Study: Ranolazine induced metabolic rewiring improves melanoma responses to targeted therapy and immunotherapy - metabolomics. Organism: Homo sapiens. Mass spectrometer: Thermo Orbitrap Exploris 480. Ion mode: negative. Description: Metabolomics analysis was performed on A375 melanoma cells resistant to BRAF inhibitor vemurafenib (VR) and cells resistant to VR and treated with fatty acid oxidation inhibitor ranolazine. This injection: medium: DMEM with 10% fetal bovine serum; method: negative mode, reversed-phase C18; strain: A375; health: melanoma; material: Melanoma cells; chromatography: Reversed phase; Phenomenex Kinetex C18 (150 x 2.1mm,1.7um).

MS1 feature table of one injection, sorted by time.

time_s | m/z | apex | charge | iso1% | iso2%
109 | 205.087 | 6.2e4 | - | - | -
109 | 339.181 | 5.7e4 | - | - | -
109 | 201.077 | 6.4e5 | - | - | -
109 | 301.166 | 4.4e5 | 1 | 18 | -
109 | 287.114 | 4.4e5 | 1 | 15 | -
109 | 417.213 | 2.2e5 | 1 | 26 | -
109 | 283.155 | 1.4e5 | - | - | -
109 | 224.057 | 1.2e5 | - | - | -
109 | 346.159 | 1.1e5 | - | - | -
109 | 497.168 | 1.0e5 | - | - | -
109 | 236.096 | 1.0e5 | - | - | -
109 | 130.051 | 1.0e5 | - | - | -
109 | 247.082 | 9.5e4 | - | - | -
109 | 168.103 | 9.5e4 | - | - | -
109 | 487.219 | 6.6e4 | - | - | -
109 | 349.151 | 5.4e4 | - | - | -
110 | 101.024 | 4.6e5 | - | - | -
110 | 101.061 | 2.3e5 | - | - | -
110 | 255.088 | 1.9e5 | - | - | -
110 | 289.166 | 1.8e5 | - | - | -
110 | 249.078 | 1.6e5 | - | - | -
110 | 181.087 | 1.3e5 | - | - | -
110 | 99.009 | 1.1e5 | - | - | -
110 | 235.101 | 9.1e4 | - | - | -
110 | 97.030 | 8.0e4 | - | - | -
110 | 227.041 | 7.9e4 | - | - | -
110 | 497.225 | 7.4e4 | - | - | -
110 | 301.202 | 7.0e4 | - | - | -
110 | 80.917 | 5.4e4 | - | - | -
110 | 89.024 | 7.4e5 | - | - | -
110 | 245.140 | 3.4e5 | - | - | -
110 | 149.061 | 2.7e5 | - | - | -
110 | 131.035 | 8.3e4 | - | - | -
110 | 312.973 | 6.3e4 | - | - | -
110 | 343.213 | 6.1e4 | - | - | -
110 | 163.077 | 5.8e4 | - | - | -
110 | 425.203 | 5.2e4 | - | - | -
110 | 187.134 | 6.5e5 | 1 | 13 | -
110 | 345.156 | 5.9e5 | - | - | -
110 | 487.650 | 2.4e5 | 2 | 55 | -
110 | 247.119 | 1.8e5 | - | - | -
110 | 113.024 | 1.3e5 | - | - | -
110 | 281.143 | 9.0e4 | - | - | -
110 | 321.111 | 8.8e4 | - | - | -
110 | 153.056 | 8.1e4 | - | - | -
110 | 141.056 | 7.5e4 | - | - | -
110 | 229.145 | 7.2e5 | 1 | 15 | -
110 | 185.082 | 4.3e5 | - | - | -
110 | 303.145 | 3.5e5 | - | - | -
110 | 500.658 | 2.6e5 | 2 | 48 | -
110 | 363.061 | 1.9e5 | - | - | -
110 | 279.127 | 1.8e5 | - | - | -
110 | 267.124 | 1.4e5 | - | - | -
110 | 411.188 | 1.4e5 | - | - | -
110 | 291.007 | 9.5e4 | - | - | -
110 | 297.171 | 8.3e4 | - | - | -
110 | 390.185 | 8.2e4 | - | - | -
110 | 221.085 | 7.8e4 | - | - | -
110 | 209.112 | 7.4e4 | - | - | -
110 | 285.126 | 6.8e4 | - | - | -
110 | 353.032 | 6.7e4 | - | - | -
110 | 245.176 | 6.5e4 | - | - | -
111 | 228.161 | 6.3e5 | 1 | 13 | -
111 | 115.077 | 4.6e5 | - | - | -
111 | 129.056 | 3.3e5 | - | - | -
111 | 525.665 | 1.7e5 | 2 | 53 | -
111 | 128.035 | 1.0e5 | - | - | -
111 | 345.119 | 7.9e4 | - | - | -
111 | 513.665 | 7.8e4 | - | - | -
111 | 125.061 | 5.4e4 | - | - | -
111 | 175.080 | 6.9e5 | 1 | 7 | -
111 | 87.009 | 4.6e5 | - | - | -
111 | 375.166 | 4.1e5 | 1 | 21 | -
111 | 319.140 | 3.3e5 | - | - | -
111 | 343.176 | 2.5e5 | - | - | -
111 | 142.020 | 2.1e5 | - | - | -
111 | 377.022 | 2.1e5 | - | - | -
111 | 365.137 | 2.0e5 | - | - | -
111 | 391.197 | 1.5e5 | - | - | -
111 | 392.156 | 1.4e5 | - | - | -
111 | 161.064 | 1.3e5 | - | - | -
111 | 344.979 | 1.3e5 | - | - | -
111 | 281.088 | 1.2e5 | - | - | -
111 | 512.656 | 8.7e4 | - | - | -
111 | 379.153 | 8.6e4 | - | - | -
111 | 223.101 | 8.4e4 | - | - | -
111 | 237.077 | 8.3e4 | - | - | -
111 | 74.991 | 6.2e4 | - | - | -
111 | 289.093 | 5.8e4 | - | - | -
111 | 122.033 | 5.7e4 | - | - | -
111 | 286.087 | 6.8e5 | 1 | 25 | 10
111 | 300.102 | 6.6e5 | - | - | -
111 | 241.108 | 6.1e5 | - | - | -
111 | 305.161 | 3.6e5 | - | - | -
111 | 157.069 | 3.3e5 | - | - | -
111 | 321.081 | 2.8e5 | - | - | -
111 | 93.001 | 2.7e5 | - | - | -
111 | 362.970 | 2.5e5 | - | - | -
111 | 318.980 | 2.4e5 | - | - | -
111 | 305.124 | 2.1e5 | - | - | -
111 | 262.976 | 2.0e5 | - | - | -
111 | 275.114 | 1.7e5 | - | - | -
111 | 307.095 | 1.4e5 | - | - | -
111 | 261.098 | 1.3e5 | - | - | -
111 | 249.153 | 1.3e5 | - | - | -
111 | 276.054 | 1.3e5 | - | - | -
111 | 177.095 | 1.2e5 | - | - | -
111 | 197.118 | 1.0e5 | - | - | -
111 | 377.076 | 7.6e4 | - | - | -
111 | 222.067 | 7.0e4 | - | - | -
111 | 334.115 | 6.8e4 | - | - | -
111 | 313.148 | 6.5e4 | - | - | -
111 | 537.665 | 6.3e4 | - | - | -
111 | 358.995 | 6.1e4 | - | - | -
111 | 281.249 | 5.9e4 | - | - | -
111 | 257.103 | 6.5e5 | - | - | -
111 | 301.096 | 6.0e5 | - | - | -
111 | 315.181 | 5.6e5 | 1 | 21 | -
111 | 267.073 | 3.1e5 | - | - | -
111 | 300.044 | 2.8e5 | - | - | -
111 | 87.045 | 1.9e5 | - | - | -
111 | 367.032 | 1.9e5 | - | - | -
111 | 281.139 | 1.3e5 | - | - | -
111 | 276.992 | 1.2e5 | - | - | -
111 | 209.082 | 8.2e4 | - | - | -
111 | 183.139 | 6.9e4 | - | - | -
111 | 466.938 | 6.7e4 | - | - | -
111 | 394.172 | 6.0e4 | - | - | -
111 | 354.925 | 6.0e4 | - | - | -
112 | 514.673 | 6.4e5 | 2 | 53 | -
112 | 287.080 | 6.3e5 | 1 | 11 | -
112 | 431.229 | 3.7e5 | 1 | 23 | -
112 | 387.203 | 3.6e5 | 1 | 23 | -
112 | 227.398 | 2.4e5 | - | - | -
112 | 225.113 | 1.8e5 | - | - | -
112 | 195.103 | 1.5e5 | - | - | -
112 | 146.025 | 1.5e5 | - | - | -
112 | 363.166 | 1.5e5 | - | - | -
112 | 319.176 | 1.3e5 | - | - | -
112 | 381.048 | 1.2e5 | - | - | -
112 | 156.991 | 1.0e5 | - | - | -
112 | 389.068 | 9.8e4 | - | - | -
112 | 450.198 | 9.2e4 | - | - | -
112 | 297.098 | 7.8e4 | - | - | -
112 | 169.051 | 7.3e4 | - | - | -
112 | 368.940 | 6.0e4 | - | - | -
112 | 293.080 | 5.5e4 | - | - | -
112 | 449.035 | 5.5e4 | - | - | -
112 | 223.064 | 5.4e4 | - | - | -
112 | 121.030 | 6.9e5 | - | - | -
112 | 259.155 | 3.8e5 | 1 | 20 | -
112 | 303.109 | 2.2e5 | - | - | -
112 | 155.071 | 2.1e5 | - | - | -
112 | 447.134 | 2.0e5 | - | - | -
112 | 223.020 | 1.7e5 | - | - | -
112 | 291.145 | 1.6e5 | - | - | -
112 | 377.182 | 1.6e5 | - | - | -
112 | 398.951 | 8.5e4 | - | - | -
112 | 242.111 | 8.4e4 | - | - | -
112 | 325.148 | 8.0e4 | - | - | -
112 | 423.179 | 7.9e4 | - | - | -
112 | 381.102 | 7.4e4 | - | - | -
112 | 306.164 | 6.8e4 | - | - | -
112 | 435.019 | 6.6e4 | - | - | -
112 | 403.084 | 6.5e4 | - | - | -
112 | 221.067 | 7.1e5 | - | - | -
112 | 300.098 | 6.5e5 | - | - | -
112 | 333.156 | 3.9e5 | - | - | -
112 | 143.108 | 2.9e5 | - | - | -
112 | 248.960 | 1.7e5 | - | - | -
112 | 194.989 | 1.4e5 | - | - | -
112 | 641.091 | 1.2e5 | - | - | -
112 | 242.074 | 1.0e5 | - | - | -
112 | 258.106 | 1.0e5 | - | - | -
112 | 389.145 | 8.9e4 | - | - | -
112 | 355.140 | 8.4e4 | - | - | -
112 | 302.969 | 7.5e4 | - | - | -
112 | 503.108 | 7.0e4 | - | - | -
112 | 137.061 | 6.6e4 | - | - | -
112 | 142.975 | 6.0e4 | - | - | -
112 | 443.040 | 6.0e4 | - | - | -
113 | 343.140 | 3.0e5 | 1 | 21 | -
113 | 129.976 | 1.9e5 | - | - | -
113 | 209.004 | 1.4e5 | - | - | -
113 | 180.973 | 1.4e5 | - | - | -
113 | 168.003 | 8.4e4 | - | - | -
113 | 111.045 | 8.2e4 | - | - | -
113 | 139.076 | 7.9e4 | - | - | -
113 | 370.956 | 5.9e4 | - | - | -
113 | 412.966 | 4.2e5 | - | - | -
113 | 339.163 | 1.0e5 | - | - | -
113 | 389.218 | 9.6e4 | - | - | -
113 | 237.117 | 6.4e4 | - | - | -
113 | 317.161 | 6.1e5 | 1 | 22 | -
113 | 368.977 | 2.9e5 | - | - | -
113 | 106.041 | 2.5e5 | - | - | -
113 | 307.065 | 2.1e5 | - | - | -
113 | 301.103 | 1.7e5 | - | - | -
113 | 327.164 | 1.2e5 | - | - | -
113 | 403.161 | 1.0e5 | - | - | -
113 | 375.053 | 7.8e4 | - | - | -
113 | 341.124 | 7.5e4 | - | - | -
113 | 457.056 | 7.3e4 | - | - | -
113 | 435.224 | 6.9e4 | - | - | -
113 | 375.129 | 6.2e4 | - | - | -
113 | 349.187 | 5.7e4 | - | - | -
113 | 243.160 | 4.8e5 | - | - | -
113 | 359.066 | 4.8e5 | - | - | -
113 | 357.156 | 2.2e5 | - | - | -
113 | 99.045 | 2.0e5 | - | - | -
113 | 387.166 | 1.9e5 | - | - | -
113 | 375.202 | 1.8e5 | - | - | -
113 | 297.065 | 1.4e5 | - | - | -
113 | 445.138 | 1.1e5 | - | - | -
113 | 119.035 | 1.0e5 | - | - | -
113 | 151.077 | 9.2e4 | - | - | -
113 | 363.203 | 9.0e4 | - | - | -
113 | 241.181 | 6.7e4 | - | - | -
113 | 379.197 | 6.0e4 | - | - | -
113 | 311.014 | 5.5e4 | - | - | -
114 | 129.092 | 3.9e5 | - | - | -
114 | 241.081 | 2.8e5 | - | - | -
114 | 302.073 | 2.6e5 | - | - | -
114 | 295.119 | 2.3e5 | 1 | 22 | -
114 | 303.181 | 1.9e5 | - | - | -
114 | 317.197 | 1.6e5 | - | - | -
114 | 307.140 | 9.7e4 | - | - | -
114 | 293.015 | 9.7e4 | - | - | -
114 | 297.244 | 6.3e4 | - | - | -
114 | 284.103 | 6.3e4 | - | - | -
114 | 222.070 | 5.9e4 | - | - | -
114 | 215.092 | 7.2e5 | - | - | -
114 | 313.129 | 4.9e5 | 1 | 22 | -
114 | 297.135 | 2.1e5 | - | - | -
114 | 321.156 | 1.5e5 | - | - | -
114 | 304.213 | 1.4e5 | - | - | -
114 | 339.003 | 1.3e5 | - | - | -
114 | 269.176 | 8.0e4 | - | - | -
114 | 186.122 | 7.8e4 | - | - | -
114 | 353.179 | 5.7e4 | - | - | -
114 | 241.145 | 3.5e5 | 1 | 13 | -
114 | 299.113 | 3.3e5 | 1 | 20 | -
114 | 253.108 | 2.6e5 | - | - | -
114 | 182.989 | 1.7e5 | - | - | -
114 | 135.045 | 1.7e5 | - | - | -
114 | 341.179 | 1.0e5 | - | - | -
114 | 117.056 | 9.0e4 | - | - | -
114 | 295.137 | 8.2e4 | - | - | -
114 | 195.066 | 8.2e4 | - | - | -
114 | 97.030 | 5.8e4 | - | - | -
114 | 345.050 | 3.3e5 | - | - | -
114 | 227.401 | 2.4e5 | - | - | -
114 | 235.098 | 9.4e4 | - | - | -
114 | 385.150 | 8.3e4 | - | - | -
115 | 213.056 | 1.4e5 | - | - | -
115 | 339.145 | 1.3e5 | - | - | -
115 | 403.234 | 1.2e5 | - | - | -
115 | 283.137 | 1.2e5 | - | - | -
115 | 227.202 | 1.1e5 | - | - | -
115 | 433.244 | 6.7e4 | - | - | -
115 | 155.108 | 5.4e4 | - | - | -
115 | 171.958 | 5.4e4 | - | - | -
115 | 301.129 | 7.4e5 | 1 | 15 | -
115 | 167.071 | 8.3e4 | - | - | -
115 | 351.122 | 6.4e4 | - | - | -
115 | 387.221 | 6.1e4 | - | - | -
115 | 284.108 | 6.1e4 | - | - | -
115 | 361.062 | 5.7e4 | - | - | -
115 | 375.239 | 5.6e4 | - | - | -
115 | 534.984 | 3.0e5 | - | - | -
115 | 165.041 | 2.4e5 | - | - | -
115 | 361.150 | 2.3e5 | - | - | -
115 | 371.207 | 1.8e5 | - | - | -
115 | 310.164 | 1.8e5 | - | - | -
115 | 506.990 | 1.5e5 | - | - | -
115 | 369.155 | 1.1e5 | - | - | -
115 | 225.077 | 1.1e5 | - | - | -
115 | 329.233 | 9.4e4 | - | - | -
115 | 225.062 | 8.7e4 | - | - | -
115 | 193.087 | 7.9e4 | - | - | -
115 | 209.118 | 7.7e4 | - | - | -
115 | 221.114 | 6.2e4 | - | - | -
115 | 349.142 | 5.7e4 | - | - | -
115 | 283.119 | 6.6e5 | 1 | 15 | -
115 | 361.187 | 1.4e5 | - | - | -
115 | 313.115 | 1.4e5 | - | - | -
115 | 225.150 | 1.2e5 | - | - | -
115 | 573.292 | 8.0e4 | - | - | -
115 | 285.207 | 7.9e4 | - | - | -
115 | 365.182 | 6.2e4 | - | - | -
115 | 417.231 | 5.8e4 | - | - | -
115 | 116.973 | 5.8e4 | - | - | -
115 | 358.159 | 5.2e4 | - | - | -
116 | 106.041 | 4.5e5 | - | - | -
116 | 619.289 | 2.2e5 | - | - | -
116 | 177.092 | 9.6e4 | - | - | -
116 | 391.161 | 7.7e4 | - | - | -
116 | 355.195 | 7.1e4 | - | - | -
116 | 223.028 | 5.5e4 | - | - | -
116 | 283.104 | 6.0e5 | - | - | -
116 | 373.187 | 4.2e5 | - | - | -
116 | 144.046 | 2.9e5 | - | - | -
116 | 365.140 | 2.9e5 | - | - | -
116 | 327.145 | 2.7e5 | - | - | -
116 | 350.126 | 2.5e5 | - | - | -
116 | 373.150 | 2.3e5 | - | - | -
116 | 347.171 | 2.2e5 | - | - | -
116 | 309.153 | 2.2e5 | - | - | -
116 | 431.192 | 1.9e5 | - | - | -
116 | 359.135 | 1.2e5 | - | - | -
116 | 345.192 | 1.2e5 | - | - | -
116 | 489.234 | 1.0e5 | - | - | -
116 | 392.977 | 9.2e4 | - | - | -
116 | 238.098 | 9.2e4 | - | - | -
116 | 221.128 | 8.2e4 | - | - | -
116 | 457.208 | 8.1e4 | - | - | -
116 | 405.177 | 7.9e4 | - | - | -
116 | 205.107 | 7.5e4 | - | - | -
116 | 97.066 | 5.9e4 | - | - | -
116 | 333.135 | 4.2e5 | - | - | -
116 | 161.100 | 4.1e5 | - | - | -
116 | 239.092 | 2.8e5 | - | - | -
116 | 201.150 | 2.4e5 | - | - | -
116 | 277.184 | 1.9e5 | - | - | -
116 | 266.148 | 1.6e5 | - | - | -
116 | 347.151 | 1.6e5 | - | - | -
116 | 194.906 | 1.6e5 | - | - | -
116 | 185.155 | 1.4e5 | - | - | -
116 | 347.135 | 7.9e4 | - | - | -
116 | 325.129 | 7.1e4 | - | - | -
116 | 418.216 | 7.0e4 | - | - | -
116 | 429.249 | 6.5e4 | - | - | -
117 | 403.197 | 3.8e5 | - | - | -
117 | 479.301 | 1.2e5 | - | - | -
117 | 461.239 | 9.4e4 | - | - | -
117 | 146.966 | 5.4e5 | - | - | -
117 | 357.192 | 2.9e5 | 1 | 27 | -
117 | 321.174 | 2.7e5 | - | - | -
117 | 371.171 | 1.8e5 | - | - | -
117 | 159.939 | 1.2e5 | - | - | -
117 | 275.169 | 7.8e4 | - | - | -
117 | 104.954 | 6.1e4 | - | - | -
117 | 323.169 | 2.5e5 | - | - | -
117 | 317.197 | 2.0e5 | - | - | -
117 | 571.289 | 1.9e5 | - | - | -
117 | 419.229 | 1.5e5 | - | - | -
117 | 355.119 | 1.2e5 | - | - | -
117 | 461.203 | 8.8e4 | - | - | -
117 | 475.255 | 7.8e4 | - | - | -
117 | 173.082 | 7.5e4 | - | - | -
117 | 496.268 | 7.0e4 | - | - | -
117 | 487.255 | 6.9e4 | - | - | -
117 | 522.284 | 3.1e5 | 1 | 32 | -
117 | 284.268 | 1.8e5 | - | - | -
117 | 587.307 | 1.7e5 | - | - | -
117 | 325.166 | 1.4e5 | - | - | -
117 | 366.218 | 8.3e4 | - | - | -
117 | 241.217 | 8.0e4 | - | - | -
117 | 273.171 | 7.0e4 | - | - | -
117 | 621.305 | 6.8e4 | - | - | -
118 | 379.156 | 6.6e5 | 1 | 19 | -
118 | 155.002 | 1.5e5 | - | - | -
118 | 375.276 | 1.4e5 | - | - | -
118 | 447.144 | 1.4e5 | - | - | -
118 | 369.127 | 1.2e5 | - | - | -
118 | 238.102 | 8.4e4 | - | - | -
118 | 404.201 | 7.9e4 | - | - | -
118 | 151.040 | 7.1e4 | - | - | -
118 | 397.187 | 7.0e4 | - | - | -
118 | 270.208 | 6.9e4 | - | - | -
118 | 77.792 | 6.7e4 | - | - | -
118 | 411.094 | 6.5e4 | - | - | -
118 | 243.160 | 7.1e5 | 1 | 13 | -
118 | 279.164 | 5.9e5 | 1 | 10 | -
118 | 359.171 | 5.7e5 | 1 | 19 | -
118 | 477.177 | 4.7e5 | 1 | 32 | -
118 | 597.305 | 4.1e5 | 1 | 41 | -
118 | 138.020 | 2.8e5 | - | - | -
118 | 169.087 | 2.1e5 | - | - | -
118 | 291.200 | 1.8e5 | - | - | -
118 | 399.202 | 1.5e5 | - | - | -
118 | 396.146 | 1.4e5 | - | - | -
118 | 399.166 | 1.1e5 | - | - | -
118 | 371.084 | 8.8e4 | - | - | -
118 | 301.202 | 8.7e4 | - | - | -
118 | 297.244 | 7.1e4 | - | - | -
118 | 515.131 | 6.5e4 | - | - | -
118 | 253.145 | 4.2e5 | - | - | -
118 | 410.237 | 1.5e5 | - | - | -
118 | 333.192 | 1.4e5 | - | - | -
118 | 279.124 | 1.3e5 | - | - | -
118 | 347.208 | 1.2e5 | - | - | -
118 | 209.155 | 1.2e5 | - | - | -
118 | 273.075 | 1.1e5 | - | - | -
118 | 386.237 | 1.1e5 | - | - | -
118 | 434.237 | 9.6e4 | - | - | -
118 | 346.159 | 8.3e4 | - | - | -
118 | 345.228 | 7.1e4 | - | - | -
118 | 160.936 | 4.1e5 | - | - | -
118 | 401.218 | 1.9e5 | - | - | -
